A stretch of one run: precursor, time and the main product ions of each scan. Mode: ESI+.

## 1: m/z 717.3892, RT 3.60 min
strong (>30%): 245.0983 409.2021 508.2735 583.3232
medium (5-30%): 169.1126 197.1093 246.1012 292.1176 296.1855 310.1289 342.1720 381.2062 382.2094 410.2053 455.2611 472.2882 480.2784 509.2767 555.3290 584.3257 607.3446 608.3478 682.3941
weak (<5%): 427.2645 456.2635 481.2812 486.2682 585.3292

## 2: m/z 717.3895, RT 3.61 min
strong (>30%): 245.0985 409.2023 508.2737 583.3232
medium (5-30%): 70.0313 169.1126 197.1101 246.1018 268.1895 292.1173 296.1853 310.1289 342.1724 381.2061 382.2092 410.2048 427.2650 455.2611 456.2645 472.2881 480.2778 486.2662 509.2769 555.3279 584.3259 607.3449 608.3486 682.3939

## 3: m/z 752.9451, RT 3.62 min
strong (>30%): 360.1835
medium (5-30%): 263.1255 264.1284 361.1868 751.4402
weak (<5%): 195.0940 197.1098 211.1265 362.1890 459.2560 638.3517

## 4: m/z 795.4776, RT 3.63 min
strong (>30%): 86.0652 183.1294 189.0677 197.1098 199.0894 211.1260 229.1392 231.1544 263.1251 280.1515 326.1617 360.1827 393.2419 439.2498 441.3006 680.3932 795.4771
medium (5-30%): 70.0316 72.0479 169.1118 209.0744 227.0877 324.2178 478.2625 566.3137 614.8456 680.8914 736.9390

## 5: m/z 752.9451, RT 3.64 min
strong (>30%): 263.1255 360.1834
medium (5-30%): 361.1869 751.4386
weak (<5%): 70.0313 183.1293 189.0677 195.0942 197.1097 211.1270 264.1286 362.1889 459.2552 638.3524

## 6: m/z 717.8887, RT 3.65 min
strong (>30%): 189.0674 229.1379 245.0985 409.2028 508.2742 583.3234 584.3123
medium (5-30%): 70.0317 86.0652 120.0541 169.1126 171.0553 183.1286 190.0703 227.0864 244.1156 263.1255 310.1292 326.1960 342.1678 358.1886 360.1849 381.2041 410.2056 455.2609 509.2716 585.3132 607.3442

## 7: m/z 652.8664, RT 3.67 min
strong (>30%): 116.0435 169.1125 310.1289 342.1723 381.2060 409.2020 455.2607 508.2738 583.3232
medium (5-30%): 70.0313 120.0541 197.1095 226.1022 227.0865 242.1349 245.1124 292.1171 296.1853 382.2092 410.2049 427.2657 456.2638 472.2879 480.2783 509.2773 555.3286 584.3265 607.3444

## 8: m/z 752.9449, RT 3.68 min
strong (>30%): 263.1252 360.1833
medium (5-30%): 189.0679 264.1281 361.1865
weak (<5%): 70.0314 86.0651 126.0291 166.0652 169.1113 183.1289 197.1098 211.1267 229.1385 296.1828 308.1849 362.1878 459.2548 473.2726 555.2689 638.3538 650.3860 751.4380

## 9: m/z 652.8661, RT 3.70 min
strong (>30%): 116.0435 120.0549 169.1124 226.1021 227.0865 229.1380 244.1140 310.1295 342.1709 381.2064 409.2014 455.2593 508.2732 583.3227 584.3206
medium (5-30%): 70.0314 86.0655 189.0679 197.1102 245.1125 263.1261 323.1041 410.2054 427.2633 472.2885 480.2757 509.2764 607.3451

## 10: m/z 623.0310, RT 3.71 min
strong (>30%): 477.9854 540.0041 558.0158 623.0319
medium (5-30%): 229.1393 289.9315 331.9438 351.9513 393.9639 413.9722 415.9657 455.9843 457.9813 475.9899 541.0076
weak (<5%): 183.1291 269.9249 373.9571 395.9600

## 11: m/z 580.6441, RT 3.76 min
strong (>30%): 70.0320 86.0652 118.0597 169.1123 231.1538 424.2085 500.2828
medium (5-30%): 84.0132 167.0600 183.1288 195.0593 197.1103 213.0688 241.0677 263.1235 338.1252 433.8748 478.2332 500.9526

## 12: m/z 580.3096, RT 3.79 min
strong (>30%): 70.0317 86.0655 169.1122 231.1545
medium (5-30%): 118.0588 120.0538 155.0587 167.0602 183.1297 195.0576 197.1098 213.0688 229.1383 241.0661 263.1252 338.1243 424.2079 500.2881

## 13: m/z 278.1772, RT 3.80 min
strong (>30%): 91.0237 105.0414 117.0428 155.0630 179.0646 191.0662 204.0746 205.0826 218.0918 233.1165 278.1771
medium (5-30%): 84.0497 106.0446 115.0267 129.0445 141.0458 153.0468 156.0666 178.0572 190.0580 192.0717 193.0810 203.0672 206.0864 217.0844 219.0952 234.1196 251.0665

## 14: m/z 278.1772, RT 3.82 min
strong (>30%): 91.0238 105.0415 117.0429 155.0630 179.0648 191.0662 204.0744 205.0828 218.0919 233.1167 278.1773
medium (5-30%): 84.0496 115.0271 118.0465 129.0445 141.0462 178.0574 180.0685 190.0579 192.0720 193.0814 203.0674 206.0859 217.0843 219.0953 233.0543 234.1201 251.0673

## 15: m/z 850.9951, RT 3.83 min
strong (>30%): 169.1124 211.1261 231.1539 338.1260 409.2023 437.1979 441.3023 508.2738 550.2854
medium (5-30%): 86.0651 183.1296 189.0686 197.1096 310.1293 324.2183 381.2060 410.2059 438.2009 442.3039 480.2783 509.2780 551.2883 607.3380 630.8403 631.3395 679.3668 735.9135 736.4116

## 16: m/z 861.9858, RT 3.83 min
strong (>30%): 858.4244 858.9285 859.4307 861.9844
medium (5-30%): 169.1123 189.0669 229.1383 231.1545 263.1257 409.2015 437.1991 441.3007 508.2741 859.9313 860.4346
weak (<5%): 86.0649 120.0542 183.1283 211.1248 360.1828 454.1793 531.2740 550.2864 583.3193 607.3391 727.3609 812.4511 812.9476

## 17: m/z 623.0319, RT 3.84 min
strong (>30%): 477.9852 540.0038 623.0312
medium (5-30%): 183.1292 189.0664 211.1270 229.1387 273.1212 289.9299 301.1181 331.9441 351.9510 393.9629 413.9702 415.9662 455.9828 475.9898 541.0062 558.0155
weak (<5%): 326.1973 457.9785 478.9800

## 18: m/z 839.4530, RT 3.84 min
strong (>30%): 409.2021 489.2340 508.2734 509.2762 583.3232 607.3442
medium (5-30%): 169.1123 227.0863 263.1285 296.1839 310.1288 340.1772 342.1727 381.2062 382.2083 410.2060 455.2623 480.2779 481.2797 490.2388 510.2793 584.3267 608.3481 682.3938 809.4229 810.4235
weak (<5%): 199.0888 268.1884

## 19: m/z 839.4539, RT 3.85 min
strong (>30%): 381.2067 409.2018 489.2335 508.2737 509.2774 583.3237 607.3442
medium (5-30%): 169.1126 197.1102 199.0891 227.0866 263.1281 268.1896 292.1173 296.1836 310.1286 340.1777 342.1724 382.2090 410.2051 455.2607 480.2786 481.2829 490.2368 510.2788 584.3261 608.3475 809.4233

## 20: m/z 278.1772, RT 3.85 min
strong (>30%): 91.0240 105.0415 117.0429 155.0629 178.0567 179.0652 191.0663 203.0666 204.0748 205.0582 205.0824 218.0917 233.0549 233.1173 251.0666 278.1768
medium (5-30%): 84.0489 115.0271 118.0465 129.0441 156.0674 192.0729 193.0818 206.0857 217.0851 219.0950 234.1179 252.0701

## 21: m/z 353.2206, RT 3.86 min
strong (>30%): 351.2040 353.2202
medium (5-30%): 110.0443 120.0537 130.9753 223.1118 229.0460 335.2143 351.1709
weak (<5%): 81.0383 86.0637 109.0735 143.0536 148.9890 162.0750 179.0984 183.1325 185.0496 191.0636 195.0365 211.0375 223.0727 228.0627 237.1279 250.0779 306.0306 317.2199 333.1946

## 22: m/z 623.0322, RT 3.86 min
strong (>30%): 477.9850 540.0045 623.0326
medium (5-30%): 189.0667 229.1386 289.9307 331.9441 351.9516 393.9647 413.9707 415.9672 455.9837 457.9770 475.9902 541.0059 558.0158
weak (<5%): 290.9156

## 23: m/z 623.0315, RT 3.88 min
strong (>30%): 477.9850 540.0040 558.0144 623.0315
medium (5-30%): 189.0676 289.9314 331.9431 351.9521 393.9635 413.9702 415.9661 455.9836 457.9787 475.9894 541.0070
weak (<5%): 229.1382 269.9243 290.9152 291.9267 333.9384 353.9467 373.9582 395.9601

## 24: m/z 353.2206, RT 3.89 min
strong (>30%): 179.0987 351.2047 353.2178
medium (5-30%): 81.0406 98.0302 110.0425 120.0528 126.0662 129.0411 131.0596 132.0780 138.0681 141.0478 148.9901 156.0577 158.0378 183.0960 195.0747 202.0872 215.0670 221.1034 235.0919 236.0996 262.1066 289.1306 292.2176 310.0799 335.2661

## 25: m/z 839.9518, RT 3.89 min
strong (>30%): 189.0675 229.1380 263.1267 360.1867 409.2009 489.2358 508.2739 583.3228 584.3051 607.3455
medium (5-30%): 70.0314 86.0662 120.0543 169.1114 171.0548 211.1255 226.1030 227.0862 244.1130 245.1105 310.1276 340.1763 341.1751 410.2082 434.1954 449.2352 480.2799 509.2739

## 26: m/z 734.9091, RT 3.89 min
strong (>30%): 189.0676
medium (5-30%): 70.0320 86.0291 86.0651 120.0533 132.0399 169.1134 171.0559 183.1282 188.0835 190.0680 200.0731 211.1261 227.0889 229.1389 231.1541 263.1259 313.1649 370.1874 441.2993 461.2666 560.8102 573.3376 601.3356 644.0117 652.4057 680.3990
weak (<5%): 155.0600

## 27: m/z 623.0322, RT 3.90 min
strong (>30%): 477.9862 540.0028 558.0151 623.0319
medium (5-30%): 189.0670 255.0988 283.0949 287.9361 289.9307 290.9154 331.9438 351.9503 393.9634 413.9708 415.9654 455.9839 457.9789 475.9894 541.0081
weak (<5%): 291.9255 333.9406 353.9472 373.9562 395.9594

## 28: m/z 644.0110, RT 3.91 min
strong (>30%): 255.0983 283.0951 380.1522
medium (5-30%): 183.1289 227.1010 256.1012 284.0985 381.1552
weak (<5%): 70.0316 86.0654 129.0761 155.0588 171.0546 211.1266 228.1044 229.1379 263.1239 280.1328 285.1006 342.2288 493.2387

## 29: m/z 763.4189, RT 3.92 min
strong (>30%): 189.0674
medium (5-30%): 70.0310 86.0656 120.0538 129.0782 155.0591 171.0565 190.0695 229.1387 263.1251 360.1837 737.4236
weak (<5%): 86.0296 115.0586 143.0580 169.1118 183.1286 187.0881 211.1268 244.1135 245.0955 284.1103 318.1341 326.1996 460.2427 488.2475 601.3379 761.3804

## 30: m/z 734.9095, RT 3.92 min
strong (>30%): 189.0678 644.0106
medium (5-30%): 70.0315 86.0289 86.0648 115.0589 120.0548 143.0937 171.0546 183.1295 188.0843 190.0695 227.0884 229.1382 263.1247 645.0151 680.4018
weak (<5%): 127.0603 129.0771 132.0402 155.0612 211.1276 226.1041 244.1165 370.1513 488.2476 567.3058 733.4070

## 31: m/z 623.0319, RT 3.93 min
strong (>30%): 477.9858 540.0039 623.0319
medium (5-30%): 255.0985 283.0947 289.9315 331.9441 351.9518 393.9634 413.9717 415.9667 455.9837 457.9792 475.9890 541.0068 558.0151
weak (<5%): 189.0675 227.1006 290.9157 333.9394 373.9566 395.9597

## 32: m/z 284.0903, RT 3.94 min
strong (>30%): 167.0390 185.0511
medium (5-30%): 140.0241 168.0426 186.0542 195.0367 213.0482 238.0816
weak (<5%): 120.0538 214.0514 239.0849 284.0911

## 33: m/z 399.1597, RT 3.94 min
strong (>30%): 266.1150
medium (5-30%): 167.0392 185.0512 195.0364 213.0491 248.1039 267.1179
weak (<5%): 186.0540 214.0497 249.1022 294.1111

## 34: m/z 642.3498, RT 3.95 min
strong (>30%): 227.1016 255.0980 283.0949 380.1533
medium (5-30%): 70.0317 84.0499 86.0664 110.0431 120.0537 127.0602 129.0776 136.0518 155.0571 169.1118 171.0555 183.1293 189.0678 211.1278 226.1377 229.1371 256.1013 263.1274 284.0990 342.2315 381.1578
weak (<5%): 186.1079 197.1092 639.3297

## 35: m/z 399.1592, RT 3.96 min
strong (>30%): 185.0513 266.1148
medium (5-30%): 167.0404 195.0358 213.0479 248.1036 267.1180
weak (<5%): 168.0431 186.0549 214.0517 249.1059 268.1179

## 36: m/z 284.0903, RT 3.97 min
strong (>30%): 167.0388 185.0509
medium (5-30%): 112.0117 120.0545 140.0225 186.0539 195.0361 213.0483 238.0829
weak (<5%): 103.0254 168.0427 239.0833 241.0820 284.0897

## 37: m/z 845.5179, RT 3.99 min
strong (>30%): 449.2343 845.5181
medium (5-30%): 86.0648 120.0539 169.1121 171.0555 189.0675 199.1629 211.1275 227.1591 279.1576 284.1849 285.1883 318.1350 369.2776 409.2034 450.2376
weak (<5%): 70.0319 183.1287 226.1010 229.1389 231.1534 370.2808 431.2243 437.1974 451.2414 488.2463 714.4187

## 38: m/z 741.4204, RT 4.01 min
strong (>30%): 255.0987 283.0951 380.1529
medium (5-30%): 227.1016 231.1541 256.1020 284.0985 381.1562 465.2446 493.2407 494.2434
weak (<5%): 86.0654 155.0585 183.1288 211.1260 228.1051 285.1026 382.1574 441.3012 466.2479 606.3280

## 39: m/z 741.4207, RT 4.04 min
strong (>30%): 255.0977 283.0958 380.1530
medium (5-30%): 70.0313 86.0646 120.0542 129.0764 143.0923 155.0595 171.0572 183.1299 189.0681 211.1275 227.0993 229.1381 231.1523 256.1035 263.1240 284.0998 360.1877 381.1566 441.3046 465.2460 493.2419 494.2440 606.3303 741.4164
weak (<5%): 217.1174

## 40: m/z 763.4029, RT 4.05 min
strong (>30%): 86.0649 120.0539 129.0764 171.0552 189.0676 229.1390 244.1145 763.4022
medium (5-30%): 70.0306 110.0416 115.0602 127.0611 136.0509 143.0581 143.0932 155.0581 169.1132 183.1311 197.1108 211.1259 226.0994 226.1370 263.1247 268.1171 326.1936 360.1825 665.3233 760.3535

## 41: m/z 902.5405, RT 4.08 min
strong (>30%): 449.2342 450.2372
medium (5-30%): 70.0313 86.0650 120.0544 129.0777 143.0564 155.0592 171.0550 171.0942 189.0683 211.1259 227.0851 229.1397 239.1590 244.1147 263.1260 279.1561 284.1861 313.2096 318.1339 319.1394 341.2082 426.3013 451.2370 454.2960 562.3237 902.5389

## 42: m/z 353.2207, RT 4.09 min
strong (>30%): 208.0957 254.1034 353.2207
medium (5-30%): 120.0530 160.0901 185.1104 193.0776 203.0891 207.0974 209.0975 235.1533 255.1064 259.1546 270.1711 335.2101 351.2051
weak (<5%): 98.0318 119.0598 130.0376 130.9743 140.0101 148.9916 157.0786 159.0942 167.0018 204.0872 296.0396 310.2617

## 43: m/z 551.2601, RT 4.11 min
strong (>30%): 280.1317 281.1360 308.1288
medium (5-30%): 70.0311 129.0772 185.0510 213.0485 229.1370 244.1141 309.1307 548.3597 549.3140 549.3675
weak (<5%): 86.0285 115.0599 116.0445 120.0552 127.0648 143.0554 147.0530 169.1137 171.0549 183.1295 226.1397 263.1244 277.1283 282.1360 326.1955

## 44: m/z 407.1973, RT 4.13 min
strong (>30%): 407.1967
medium (5-30%): 244.0274 351.1314
weak (<5%): 84.0491 110.0427 202.0163 211.1251 216.0299 230.0098 245.0318 246.0260 262.9975 263.0711 276.0088 278.0174 322.1312 350.1235 352.1368 369.1891 405.1787 405.2209 405.2545

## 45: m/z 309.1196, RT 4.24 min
strong (>30%): 309.1204
medium (5-30%): 93.0400 97.0709 107.0220 115.0099 121.0362 130.9774 145.0782 147.0541 148.9883 149.0721 163.0512 166.9973 167.0386 307.1774

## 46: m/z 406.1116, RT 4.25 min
strong (>30%): 334.1243 335.1279 362.1196 406.1111
medium (5-30%): 205.0585 233.0562 332.1071 333.1147 345.1165 360.1024 361.1115 388.1037
weak (<5%): 130.0395 132.0550 167.0513 181.0580 206.0654 209.0541 336.1287 346.1208 363.1241 364.1264 378.1166 389.1075 403.2374

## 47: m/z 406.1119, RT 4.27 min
strong (>30%): 334.1247 335.1260 406.1120
medium (5-30%): 84.0487 205.0580 233.0538 266.1156 333.1173 345.1143 360.1068 361.1068 362.1186 363.1207 388.0982 403.2349
weak (<5%): 95.0551 110.0436 129.0746 136.0497 152.0388 167.0481 205.0214 209.0568 211.0245 346.1176 351.1508 358.1134 404.2383

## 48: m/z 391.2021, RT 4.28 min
strong (>30%): 391.2020
medium (5-30%): 389.2134
weak (<5%): 84.0492 130.9780 137.0353 148.9972 161.0761 171.0432 177.1047 195.0651 201.1038 209.0457 210.0497 221.0954 373.1747 374.1761

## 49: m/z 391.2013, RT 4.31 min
strong (>30%): 391.2016
medium (5-30%): 209.0452 373.1762 389.2124
weak (<5%): 106.0244 113.0326 117.0440 120.0540 130.9785 137.0351 148.9971 161.0736 177.0671 177.1054 185.1096 195.0650 201.1073 210.0489 211.0576 213.0726 235.0883 239.9966 258.0040 266.1184 300.1036 343.1033 356.1684 374.1786

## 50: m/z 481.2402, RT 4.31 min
strong (>30%): 241.1184 249.1091 269.1146 310.1805
medium (5-30%): 70.0321 116.0445 130.0401 153.0422 184.0921 213.1221 221.1115 222.1157 242.1211 250.1108 270.1186 311.1840 338.1762 339.1773 453.2477
weak (<5%): 112.0490 129.0767 181.1131 214.1245 226.1392 289.0843 336.1831 356.1828 454.2545

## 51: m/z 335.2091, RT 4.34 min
strong (>30%): 335.2083
medium (5-30%): 150.9850 168.9959 174.1068 220.1145 317.1945 333.1580 333.1965
weak (<5%): 81.0385 86.0653 91.0233 109.0710 129.0780 130.9755 139.0257 154.9866 175.1090 187.0665 198.9706

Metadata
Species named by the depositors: Skin microbe isolates
Mass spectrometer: impact HD
Preparation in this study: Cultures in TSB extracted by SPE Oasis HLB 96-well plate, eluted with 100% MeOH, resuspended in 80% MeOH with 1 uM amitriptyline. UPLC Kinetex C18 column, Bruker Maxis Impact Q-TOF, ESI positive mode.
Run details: material: culture extract of skin isolate; medium: TSB; setting: human skin isolate; extract: SPE HLB, 100% MeOH elution
Project: Human Skin Microbiome Isolates
